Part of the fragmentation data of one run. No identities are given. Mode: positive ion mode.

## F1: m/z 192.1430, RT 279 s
78.9852 -> 15
91.0584 -> 14
92.0521 -> 9
106.0689 -> 41
107.0527 -> 14
107.0744 -> 21
108.0802 -> 17
117.0725 -> 9
118.0621 -> 11
120.0851 -> 84
121.0914 -> 39
132.0832 -> 9
134.1000 -> 100
135.0441 -> 8
135.0594 -> 8
135.1024 -> 9
148.1167 -> 9
151.0606 -> 10

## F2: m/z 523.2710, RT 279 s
84.0485 -> 21
107.0516 -> 13
136.1133 -> 15
143.0960 -> 15
155.0985 -> 11
194.1528 -> 12
211.0778 -> 13
241.2399 -> 26
254.9856 -> 18
264.1848 -> 19
270.9650 -> 12
281.9880 -> 13
289.1311 -> 11
313.2784 -> 13
408.2644 -> 16
425.7968 -> 14
485.2293 -> 22
523.2718 -> 100

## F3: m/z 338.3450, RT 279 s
77.0439 -> 71
81.0771 -> 39
83.0901 -> 90
95.0875 -> 39
97.0997 -> 41
100.0767 -> 49
107.0926 -> 70
109.1015 -> 64
111.0819 -> 98
114.0951 -> 47
119.0809 -> 100
123.1169 -> 73
137.1362 -> 85
184.1221 -> 78
191.1136 -> 41
211.1149 -> 52
258.9068 -> 48
279.8600 -> 39

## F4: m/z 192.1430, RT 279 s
77.0416 -> 21
78.0456 -> 9
93.0725 -> 12
94.0639 -> 21
106.0677 -> 29
107.0512 -> 11
107.0713 -> 17
115.0583 -> 9
119.0752 -> 14
120.0840 -> 85
121.0892 -> 15
122.0980 -> 15
123.0722 -> 18
134.0980 -> 100
148.1160 -> 21
149.1198 -> 24
157.0915 -> 11
192.1445 -> 10

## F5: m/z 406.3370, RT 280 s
98.0684 -> 17
107.0848 -> 15
108.0819 -> 20
120.0843 -> 100
137.1133 -> 9
139.1033 -> 12
166.0909 -> 9
167.0185 -> 10
187.9119 -> 10
192.1370 -> 12
197.1349 -> 10
244.1828 -> 9
263.2376 -> 18
291.0695 -> 13
307.0006 -> 24
361.3185 -> 10
388.0606 -> 9
390.0670 -> 13

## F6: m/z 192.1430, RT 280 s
91.0587 -> 49
93.0707 -> 36
106.0711 -> 63
107.0546 -> 36
107.0729 -> 52
115.1511 -> 13
117.0753 -> 11
118.0656 -> 46
119.0730 -> 38
119.0855 -> 12
120.0844 -> 59
121.0864 -> 23
122.0998 -> 21
134.1034 -> 100
135.1001 -> 16
141.0738 -> 13
148.1163 -> 24
179.0873 -> 17

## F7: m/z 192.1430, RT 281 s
80.0538 -> 7
91.0556 -> 12
105.0697 -> 9
106.0681 -> 42
107.0515 -> 9
107.0769 -> 26
108.0880 -> 15
118.0715 -> 13
119.0735 -> 6
120.0816 -> 48
121.0898 -> 15
132.0839 -> 9
134.0970 -> 100
134.1507 -> 8
148.1194 -> 10
149.1239 -> 18
178.0843 -> 14
190.0762 -> 9

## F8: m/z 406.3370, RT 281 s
103.0553 -> 11
107.0494 -> 11
107.0868 -> 12
110.0656 -> 14
120.0850 -> 100
121.0903 -> 12
122.1043 -> 11
142.0081 -> 9
146.0518 -> 8
164.0788 -> 9
167.0942 -> 8
174.1352 -> 19
205.0453 -> 14
236.1669 -> 9
252.1029 -> 11
275.1599 -> 8
292.1978 -> 10
320.0092 -> 15

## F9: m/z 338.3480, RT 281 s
69.0734 -> 47
79.0569 -> 29
81.0740 -> 74
83.0866 -> 88
91.0644 -> 34
93.0735 -> 63
94.0701 -> 30
95.0919 -> 100
97.0714 -> 52
97.1042 -> 94
105.0710 -> 48
107.0876 -> 67
121.1050 -> 80
123.1198 -> 44
175.1126 -> 40
185.1369 -> 38
250.1167 -> 32
325.1973 -> 35

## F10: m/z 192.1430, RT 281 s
79.0580 -> 9
92.0508 -> 12
94.0618 -> 6
106.0713 -> 32
107.0538 -> 24
107.0758 -> 22
113.9668 -> 6
118.0656 -> 14
119.0781 -> 11
120.0830 -> 67
121.0923 -> 15
122.0974 -> 11
132.0834 -> 15
134.1009 -> 100
135.0484 -> 7
148.1137 -> 10
178.0762 -> 6
179.0689 -> 8

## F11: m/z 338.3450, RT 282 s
69.0725 -> 43
81.0698 -> 25
83.0860 -> 47
89.0458 -> 22
91.0567 -> 100
93.0699 -> 34
95.0857 -> 31
95.0970 -> 25
107.0888 -> 47
111.0855 -> 24
123.1225 -> 30
125.1439 -> 23
133.1087 -> 24
210.8860 -> 34
211.8764 -> 23
250.1568 -> 40
258.9060 -> 40
278.9031 -> 27

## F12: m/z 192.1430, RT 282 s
77.0413 -> 14
106.0659 -> 44
107.0507 -> 23
107.0738 -> 10
115.0600 -> 7
119.0770 -> 7
120.0827 -> 57
120.1584 -> 8
121.0881 -> 10
122.0990 -> 8
132.0871 -> 12
134.0338 -> 9
134.1010 -> 100
135.0390 -> 10
148.1152 -> 10
149.1226 -> 12
152.0684 -> 12
165.0731 -> 11

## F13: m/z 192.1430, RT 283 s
79.0560 -> 9
91.0556 -> 7
106.0699 -> 45
107.0544 -> 12
107.0744 -> 37
107.0836 -> 12
108.0571 -> 7
117.0760 -> 10
119.0721 -> 13
120.0842 -> 82
121.0915 -> 21
134.0991 -> 100
134.1390 -> 7
135.1054 -> 7
139.0570 -> 7
146.0729 -> 7
148.1130 -> 19
189.0682 -> 23

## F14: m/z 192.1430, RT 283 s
78.9895 -> 21
91.0540 -> 21
92.0492 -> 22
105.0732 -> 28
106.0682 -> 47
107.0526 -> 20
107.0726 -> 32
117.0720 -> 14
120.0841 -> 100
121.0887 -> 39
122.1020 -> 18
132.0847 -> 19
134.1007 -> 100
138.0663 -> 15
148.1177 -> 18
152.0602 -> 17
158.1022 -> 21
178.0798 -> 16

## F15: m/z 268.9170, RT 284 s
81.0464 -> 9
95.0896 -> 9
105.0327 -> 9
112.0791 -> 8
130.0826 -> 10
140.0517 -> 32
144.0846 -> 17
153.0643 -> 8
158.0981 -> 13
162.1046 -> 10
165.0737 -> 12
167.0633 -> 100
167.0820 -> 40
170.0998 -> 11
174.1032 -> 9
174.1233 -> 24
185.0682 -> 28
225.1441 -> 11

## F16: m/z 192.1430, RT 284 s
77.0421 -> 23
91.0563 -> 17
106.0684 -> 53
107.0551 -> 33
107.0746 -> 17
108.0870 -> 15
117.0704 -> 17
119.0786 -> 13
120.0833 -> 100
121.0902 -> 28
122.0999 -> 21
132.0851 -> 18
134.1006 -> 94
135.1034 -> 21
144.0839 -> 28
148.1192 -> 34
149.1223 -> 13
158.1001 -> 15

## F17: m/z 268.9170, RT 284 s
105.0724 -> 5
129.0742 -> 5
140.0542 -> 64
140.1198 -> 7
147.0821 -> 8
158.0937 -> 24
159.1040 -> 12
166.0858 -> 5
167.0654 -> 100
167.9781 -> 7
184.0750 -> 11
185.0768 -> 11
198.9288 -> 7
199.0319 -> 8
206.1337 -> 6
213.0637 -> 6
213.1188 -> 8
240.1179 -> 5

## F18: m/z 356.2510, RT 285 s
77.0442 -> 10
91.0572 -> 9
107.0522 -> 27
108.0824 -> 7
119.0527 -> 10
120.0850 -> 10
121.0681 -> 9
135.0693 -> 9
135.1073 -> 8
144.0835 -> 13
146.1002 -> 8
151.1336 -> 8
158.1014 -> 39
159.1079 -> 100
160.1110 -> 33
174.1317 -> 48
175.1308 -> 33
176.1451 -> 19

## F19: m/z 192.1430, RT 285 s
78.9878 -> 6
91.0583 -> 12
98.0078 -> 5
106.0697 -> 18
107.0543 -> 14
107.0750 -> 12
117.0600 -> 7
118.0671 -> 10
119.0768 -> 11
120.0849 -> 57
121.0912 -> 33
122.0989 -> 9
134.0998 -> 100
135.0479 -> 8
135.1036 -> 15
144.0885 -> 7
148.1116 -> 10
152.0655 -> 7

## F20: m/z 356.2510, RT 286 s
84.0473 -> 8
105.0739 -> 7
107.0530 -> 26
121.0680 -> 10
122.0992 -> 6
123.0478 -> 14
134.1012 -> 6
145.0879 -> 8
146.1001 -> 12
158.1019 -> 36
159.1084 -> 100
160.1063 -> 8
160.1165 -> 6
161.1188 -> 9
174.1307 -> 34
175.1300 -> 25
176.1482 -> 9
187.1266 -> 5

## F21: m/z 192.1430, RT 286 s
71.0618 -> 10
91.0552 -> 35
105.0714 -> 22
106.0682 -> 56
107.0520 -> 17
107.0748 -> 29
117.0760 -> 11
118.0667 -> 24
119.0755 -> 15
120.0846 -> 79
121.0899 -> 39
122.1007 -> 21
132.0833 -> 30
134.1002 -> 100
135.1050 -> 18
148.1164 -> 21
151.0550 -> 13
158.0998 -> 11

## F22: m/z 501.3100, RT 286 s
67.0460 -> 3
122.0942 -> 3
162.1323 -> 9
163.1261 -> 5
174.1271 -> 4
178.1276 -> 3
192.1400 -> 14
199.1462 -> 3
244.1869 -> 6
253.0276 -> 10
257.0718 -> 6
274.1907 -> 3
277.0036 -> 3
339.2494 -> 3
346.2328 -> 4
372.1784 -> 3
373.0202 -> 4
501.3109 -> 100

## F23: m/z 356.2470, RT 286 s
84.0485 -> 15
99.0686 -> 16
103.0577 -> 17
107.0529 -> 31
122.0968 -> 9
123.0497 -> 12
132.0869 -> 9
134.0986 -> 10
135.1018 -> 14
142.0794 -> 22
144.0872 -> 22
158.1011 -> 41
159.0834 -> 10
159.1075 -> 100
160.1093 -> 32
174.1305 -> 64
175.1298 -> 22
187.1168 -> 14

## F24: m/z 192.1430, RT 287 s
77.0330 -> 11
77.0414 -> 15
79.0584 -> 10
91.0579 -> 10
105.0697 -> 16
106.0697 -> 40
107.0516 -> 15
107.0784 -> 29
117.0754 -> 13
118.0686 -> 12
119.0754 -> 13
120.0851 -> 99
121.0891 -> 35
122.0990 -> 22
134.1008 -> 100
144.0830 -> 8
148.1165 -> 17
159.1079 -> 9

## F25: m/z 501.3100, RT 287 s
91.0598 -> 4
91.0690 -> 3
133.1057 -> 6
136.0593 -> 6
153.0254 -> 4
174.1341 -> 4
181.1335 -> 5
190.0607 -> 5
192.1455 -> 13
197.1081 -> 5
256.2282 -> 5
262.2699 -> 5
263.1482 -> 5
284.1501 -> 6
408.0909 -> 9
409.7645 -> 3
431.2630 -> 8
501.3095 -> 100

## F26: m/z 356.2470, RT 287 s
77.0409 -> 14
84.0465 -> 16
95.0495 -> 12
95.0916 -> 8
107.0520 -> 24
119.0528 -> 8
121.0679 -> 21
122.0991 -> 9
144.0845 -> 8
158.1008 -> 18
159.1064 -> 100
163.1184 -> 13
164.1202 -> 11
173.1246 -> 10
174.1308 -> 39
175.1278 -> 27
175.2102 -> 9
220.9012 -> 20

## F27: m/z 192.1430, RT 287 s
77.0390 -> 7
79.0559 -> 13
91.0576 -> 8
106.0661 -> 40
107.0496 -> 12
107.0750 -> 23
110.9561 -> 7
118.0642 -> 16
120.0843 -> 89
121.0923 -> 48
134.1006 -> 100
135.0468 -> 9
135.1019 -> 8
144.0858 -> 12
150.1321 -> 9
158.1039 -> 7
178.0817 -> 12
180.0950 -> 12

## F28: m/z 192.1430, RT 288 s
77.0414 -> 9
79.0625 -> 8
91.0593 -> 9
106.0676 -> 44
107.0519 -> 16
107.0758 -> 16
118.0664 -> 22
120.0837 -> 73
121.0892 -> 20
122.0924 -> 12
122.1045 -> 10
134.0997 -> 100
134.1343 -> 8
144.0812 -> 10
148.1173 -> 15
149.1246 -> 13
158.0974 -> 10
159.1059 -> 11

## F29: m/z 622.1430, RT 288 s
376.0668 -> 100
377.0698 -> 18
378.0630 -> 11
394.0779 -> 8
418.0767 -> 31
419.0782 -> 5

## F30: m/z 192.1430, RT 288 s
78.9884 -> 9
91.0558 -> 9
105.0735 -> 10
106.0672 -> 51
107.0541 -> 14
107.0742 -> 17
115.0553 -> 14
116.0594 -> 13
119.0766 -> 13
120.0872 -> 40
121.0910 -> 23
122.1000 -> 15
134.1010 -> 100
135.0452 -> 8
144.0840 -> 13
148.1138 -> 21
149.1202 -> 8
158.1021 -> 13

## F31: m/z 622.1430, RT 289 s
305.9863 -> 4
376.0672 -> 100
377.0699 -> 14
378.0642 -> 8
394.0752 -> 5
418.0776 -> 30
419.0794 -> 6

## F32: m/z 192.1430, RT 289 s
77.0429 -> 16
78.9896 -> 15
91.0569 -> 22
105.0699 -> 22
106.0698 -> 41
107.0504 -> 39
115.0572 -> 14
119.0773 -> 13
120.0846 -> 90
121.0933 -> 37
122.0954 -> 14
132.0834 -> 14
134.1001 -> 100
135.0483 -> 11
135.1010 -> 14
148.1171 -> 35
157.0976 -> 14
165.0673 -> 11

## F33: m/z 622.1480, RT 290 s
376.0667 -> 100
377.0688 -> 15
378.0603 -> 10
394.0820 -> 8
418.0793 -> 28
419.0786 -> 5

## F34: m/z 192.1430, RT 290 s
77.0438 -> 10
91.0591 -> 10
103.0590 -> 10
105.0702 -> 10
106.0702 -> 30
107.0527 -> 12
109.0727 -> 8
118.0716 -> 7
119.0777 -> 25
120.0849 -> 100
122.0988 -> 9
132.0840 -> 9
134.1025 -> 73
135.1030 -> 9
148.1160 -> 43
152.0675 -> 8
178.0795 -> 8
179.0847 -> 7

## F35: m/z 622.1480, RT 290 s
291.9724 -> 5
292.9813 -> 5
305.9772 -> 4
305.9918 -> 6
376.0663 -> 100
377.0705 -> 21
378.0688 -> 6
394.0785 -> 7
418.0788 -> 39
460.0802 -> 5

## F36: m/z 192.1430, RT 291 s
79.0575 -> 10
91.0605 -> 10
92.0568 -> 16
93.0621 -> 10
106.0666 -> 15
107.0545 -> 32
107.0746 -> 42
108.0874 -> 19
115.0527 -> 28
119.0700 -> 35
120.0833 -> 80
122.0966 -> 20
131.0756 -> 13
134.0995 -> 100
135.0472 -> 14
148.1182 -> 21
159.1111 -> 10
165.0764 -> 12

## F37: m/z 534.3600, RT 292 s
137.0723 -> 19
138.0748 -> 1
152.0359 -> 1
248.1026 -> 1
266.1154 -> 2
290.1173 -> 4
308.1268 -> 10
309.1287 -> 3
392.2838 -> 4
393.2876 -> 1
420.2769 -> 2
421.2789 -> 1
516.3437 -> 1
534.3573 -> 100

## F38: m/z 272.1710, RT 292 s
128.0661 -> 4
154.0817 -> 4
155.0846 -> 7
156.0846 -> 38
157.0927 -> 42
170.1005 -> 100
171.1076 -> 59
172.1143 -> 27
184.1169 -> 19
211.1394 -> 5

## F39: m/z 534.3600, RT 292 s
137.0726 -> 37
138.0747 -> 2
152.0327 -> 2
248.1068 -> 2
266.1172 -> 2
290.1150 -> 3
308.1280 -> 13
309.1298 -> 2
392.2869 -> 3
420.2824 -> 4
534.3605 -> 100

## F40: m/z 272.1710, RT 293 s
128.0661 -> 8
141.0717 -> 5
155.0925 -> 8
156.0845 -> 43
157.0911 -> 40
158.0980 -> 6
167.0660 -> 7
170.1007 -> 100
171.1072 -> 84
172.1144 -> 32
184.1182 -> 18
196.1152 -> 6

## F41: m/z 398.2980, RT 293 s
81.0743 -> 44
84.0497 -> 100
93.0708 -> 33
102.0575 -> 73
114.0603 -> 34
120.0842 -> 64
122.1066 -> 33
148.1147 -> 33
157.1049 -> 31
174.1292 -> 40
192.1430 -> 73
204.1415 -> 48
218.1561 -> 96
222.9979 -> 39
225.9478 -> 36
277.1275 -> 37
293.0681 -> 42
296.2990 -> 54

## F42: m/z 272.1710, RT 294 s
128.0653 -> 6
129.0733 -> 7
153.0720 -> 7
156.0853 -> 54
157.0916 -> 35
158.0966 -> 5
170.1000 -> 100
171.1078 -> 97
172.1142 -> 26
184.1158 -> 15
212.1479 -> 6
226.1665 -> 9
228.1048 -> 4
272.1701 -> 5

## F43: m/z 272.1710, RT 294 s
128.0646 -> 5
129.0748 -> 5
155.0887 -> 7
156.0859 -> 52
157.0930 -> 34
170.0995 -> 100
171.1085 -> 82
172.1140 -> 26
184.1195 -> 17
210.1344 -> 5
226.1646 -> 16
257.1276 -> 4

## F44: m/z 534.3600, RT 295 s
137.0721 -> 25
138.0733 -> 2
194.0468 -> 1
248.1047 -> 2
266.1151 -> 1
290.1166 -> 5
308.1276 -> 13
309.1307 -> 2
392.2824 -> 4
420.2769 -> 4
534.3580 -> 100

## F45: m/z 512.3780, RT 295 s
70.0683 -> 15
84.0477 -> 29
97.0790 -> 5
102.0583 -> 29
115.0900 -> 100

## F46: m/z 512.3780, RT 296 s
70.0676 -> 19
84.0473 -> 30
97.0783 -> 5
102.0580 -> 28
115.0900 -> 100
268.2709 -> 4

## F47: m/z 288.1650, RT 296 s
77.0419 -> 11
79.0574 -> 31
91.0587 -> 55
96.0843 -> 17
98.0634 -> 9
98.0969 -> 8
103.0584 -> 88
107.0521 -> 26
108.0831 -> 15
112.0782 -> 100
122.0987 -> 9
124.0783 -> 17
128.0643 -> 10
131.0539 -> 12
141.0727 -> 14
142.0811 -> 33
143.0880 -> 9
156.1019 -> 12

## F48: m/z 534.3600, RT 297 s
137.0721 -> 36
248.1085 -> 2
266.1183 -> 1
290.1171 -> 4
308.1284 -> 14
392.2866 -> 4
420.2818 -> 3
534.3597 -> 100

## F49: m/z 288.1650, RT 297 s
77.0409 -> 16
79.0566 -> 16
91.0569 -> 42
96.0840 -> 9
98.0640 -> 8
103.0574 -> 100
104.0598 -> 8
107.0522 -> 19
108.0855 -> 13
112.0792 -> 82
113.0812 -> 8
120.0850 -> 9
124.0795 -> 14
131.0553 -> 7
139.1040 -> 11
141.0720 -> 21
142.0794 -> 26
156.1035 -> 8

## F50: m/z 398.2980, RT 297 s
81.0707 -> 9
83.0886 -> 8
84.0479 -> 100
95.0956 -> 8
102.0566 -> 26
105.0710 -> 11
109.1030 -> 14
110.0101 -> 9
132.0857 -> 16
146.1027 -> 8
149.1216 -> 12
161.1404 -> 9
161.9453 -> 11
190.1218 -> 14
192.1472 -> 10
196.0471 -> 9
204.1436 -> 14
239.1520 -> 9

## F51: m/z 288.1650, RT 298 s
77.0372 -> 14
79.0569 -> 15
91.0566 -> 56
96.0847 -> 12
98.0630 -> 9
103.0576 -> 100
104.0620 -> 9
105.0719 -> 10
107.0545 -> 10
108.0842 -> 9
112.0785 -> 78
120.0853 -> 10
124.0791 -> 19
136.0789 -> 10
140.1097 -> 9
141.0738 -> 16
142.0792 -> 38
156.1075 -> 9

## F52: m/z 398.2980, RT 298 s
84.0487 -> 100
95.0880 -> 8
102.0585 -> 32
105.0709 -> 6
107.0905 -> 10
108.0964 -> 13
120.0831 -> 6
121.0939 -> 11
132.0846 -> 6
148.1146 -> 6
159.0977 -> 6
164.1085 -> 12
172.1138 -> 7
218.1558 -> 10
253.1365 -> 7
267.1913 -> 18
269.1092 -> 6
335.1517 -> 8

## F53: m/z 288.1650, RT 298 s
77.0416 -> 13
79.0571 -> 17
91.0564 -> 49
96.0815 -> 12
98.0630 -> 11
103.0568 -> 51
107.0515 -> 13
108.0844 -> 16
112.0785 -> 100
122.1008 -> 12
124.0803 -> 22
129.0734 -> 6
131.0536 -> 7
141.0713 -> 18
142.0773 -> 17
143.0871 -> 6
156.1107 -> 9
159.0826 -> 8

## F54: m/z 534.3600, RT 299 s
137.0720 -> 31
138.0750 -> 1
194.0480 -> 2
248.1030 -> 2
266.1146 -> 2
290.1157 -> 4
308.1259 -> 13
392.2818 -> 6
420.2767 -> 7
421.2783 -> 2
534.3568 -> 100

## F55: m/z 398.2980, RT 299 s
84.0476 -> 100
95.0886 -> 6
97.0578 -> 7
99.0438 -> 6
102.0582 -> 35
103.0571 -> 6
122.1044 -> 14
125.1024 -> 6
137.0259 -> 10
139.1219 -> 12
146.1033 -> 12
148.1090 -> 6
149.1260 -> 12
190.1237 -> 12
192.1409 -> 9
218.1583 -> 8
255.9218 -> 8
339.2109 -> 9

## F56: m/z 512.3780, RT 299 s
70.0679 -> 18
84.0476 -> 35
97.0786 -> 6
102.0581 -> 32
115.0899 -> 100
116.0935 -> 4

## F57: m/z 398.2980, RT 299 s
81.0719 -> 36
84.0473 -> 100
93.0705 -> 11
98.9824 -> 15
102.0586 -> 55
105.0693 -> 11
107.0902 -> 14
117.0716 -> 10
142.0723 -> 10
175.1369 -> 10
178.1283 -> 15
204.1476 -> 12
211.1405 -> 10
243.1271 -> 9
324.1951 -> 17
338.8619 -> 14
343.2071 -> 8
355.2271 -> 8

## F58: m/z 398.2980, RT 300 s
84.0478 -> 100
84.0861 -> 6
95.0900 -> 14
102.0582 -> 27
105.0726 -> 12
112.0740 -> 10
122.0966 -> 13
135.1179 -> 7
145.0919 -> 8
160.1145 -> 9
164.1105 -> 8
173.1162 -> 9
178.1227 -> 9
190.1280 -> 7
192.1476 -> 7
196.0998 -> 6
235.1637 -> 8
259.1051 -> 8

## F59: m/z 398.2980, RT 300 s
84.0471 -> 100
95.0882 -> 16
102.0580 -> 27
105.0756 -> 8
119.0909 -> 7
121.0915 -> 10
132.0822 -> 15
146.1015 -> 9
147.1084 -> 14
150.1277 -> 8
177.1206 -> 12
178.1294 -> 13
182.1028 -> 8
204.1456 -> 15
218.1627 -> 10
220.1350 -> 8
241.9365 -> 17
256.2192 -> 9

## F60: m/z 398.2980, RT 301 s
81.0744 -> 18
84.0467 -> 100
85.0491 -> 24
102.0574 -> 36
105.0733 -> 23
113.0632 -> 12
132.0869 -> 17
133.0923 -> 40
133.1060 -> 14
134.0965 -> 24
146.1021 -> 28
149.1116 -> 16
164.1092 -> 13
192.1401 -> 32
202.1196 -> 21
204.1503 -> 19
211.1215 -> 21
218.1527 -> 24

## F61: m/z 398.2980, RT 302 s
84.0486 -> 100
95.0593 -> 21
102.0584 -> 40
108.0888 -> 20
112.0437 -> 20
132.0834 -> 25
133.0916 -> 27
134.0971 -> 46
135.1080 -> 30
137.1009 -> 21
146.1019 -> 40
161.1211 -> 47
172.1136 -> 44
192.1407 -> 51
204.1414 -> 52
278.1894 -> 20
293.0813 -> 20
296.2986 -> 41

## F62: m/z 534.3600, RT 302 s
137.0723 -> 28
194.0461 -> 1
249.0887 -> 1
266.1162 -> 1
290.1150 -> 5
308.1255 -> 12
309.1279 -> 1
392.2807 -> 4
393.2823 -> 1
420.2774 -> 6
534.3565 -> 100

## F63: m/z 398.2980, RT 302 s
84.0477 -> 100
93.0726 -> 18
102.0570 -> 57
105.0737 -> 21
107.0909 -> 25
132.0821 -> 37
133.0890 -> 52
134.0989 -> 27
146.1009 -> 37
148.1141 -> 19
159.0816 -> 23
189.9763 -> 23
192.1389 -> 18
204.1390 -> 23
205.1550 -> 26
239.1632 -> 19
254.1414 -> 22
312.1579 -> 24

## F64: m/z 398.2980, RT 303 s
81.0744 -> 21
84.0476 -> 100
84.0845 -> 22
103.0536 -> 27
105.0759 -> 29
106.0532 -> 25
135.1219 -> 22
146.1017 -> 46
162.0931 -> 24
178.1300 -> 21
190.1327 -> 24
192.1426 -> 30
197.1269 -> 27
204.1413 -> 67
204.1528 -> 23
232.1384 -> 41
250.8651 -> 21
318.8652 -> 23

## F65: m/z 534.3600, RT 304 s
137.0722 -> 50
138.0752 -> 3
248.1041 -> 2
266.1172 -> 2
290.1172 -> 4
308.1290 -> 8
392.2841 -> 6
420.2797 -> 7
534.3585 -> 100

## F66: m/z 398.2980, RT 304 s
57.0778 -> 12
79.0576 -> 10
84.0467 -> 100
102.0600 -> 33
122.0997 -> 11
132.0850 -> 16
134.0998 -> 12
136.1132 -> 9
147.1066 -> 12
149.1365 -> 9
156.1707 -> 15
160.1150 -> 21
162.0952 -> 17
178.1253 -> 12
192.1418 -> 16
212.1334 -> 16
216.1190 -> 12
225.1466 -> 10

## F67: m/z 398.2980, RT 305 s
84.0471 -> 100
91.0519 -> 19
93.0737 -> 15
95.0876 -> 13
102.0584 -> 17
132.0881 -> 15
134.1035 -> 13
146.0980 -> 15
148.1106 -> 18
160.1177 -> 17
164.1088 -> 17
167.9608 -> 15
204.1421 -> 43
209.1286 -> 13
243.8509 -> 16
284.1819 -> 12
290.0481 -> 15
303.1218 -> 18

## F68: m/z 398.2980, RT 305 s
84.0477 -> 100
91.0615 -> 41
102.0592 -> 38
109.1020 -> 15
120.0804 -> 21
146.0989 -> 16
148.1185 -> 17
156.0723 -> 20
175.1013 -> 15
192.1417 -> 21
212.1351 -> 21
217.0739 -> 14
239.2063 -> 22
253.8586 -> 13
269.7881 -> 14
295.0794 -> 18
306.0915 -> 20
312.1907 -> 13

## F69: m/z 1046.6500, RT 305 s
534.3594 -> 67
535.3585 -> 17
536.3661 -> 3
707.4399 -> 5
802.4641 -> 5
933.5580 -> 4
1046.6510 -> 100

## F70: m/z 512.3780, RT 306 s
70.0682 -> 17
84.0474 -> 29
97.0784 -> 5
102.0587 -> 26
115.0902 -> 100
116.0947 -> 5

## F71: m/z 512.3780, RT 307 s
70.0688 -> 15
84.0475 -> 32
97.0778 -> 5
102.0585 -> 26
115.0902 -> 100

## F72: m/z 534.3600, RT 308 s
137.0723 -> 45
194.0460 -> 3
248.1044 -> 2
290.1177 -> 4
308.1273 -> 9
309.1267 -> 2
392.2839 -> 5
420.2780 -> 6
474.8144 -> 2
534.3588 -> 100

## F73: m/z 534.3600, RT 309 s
137.0721 -> 23
152.0323 -> 2
248.1029 -> 2
249.1067 -> 1
266.1177 -> 2
266.1325 -> 1
290.1178 -> 5
308.1268 -> 7
350.0306 -> 1
392.2835 -> 4
393.2776 -> 2
420.2790 -> 6
421.2845 -> 3
517.3592 -> 1
534.3577 -> 100

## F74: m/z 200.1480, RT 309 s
72.9393 -> 6
77.0402 -> 51
78.0497 -> 8
79.0598 -> 26
102.0443 -> 7
103.0566 -> 51
103.1336 -> 8
104.0629 -> 23
105.0718 -> 100
106.0754 -> 24
108.0835 -> 43
108.1445 -> 10
116.9283 -> 16
118.0774 -> 7
122.1027 -> 27
140.9533 -> 15
143.0666 -> 10
157.0917 -> 25
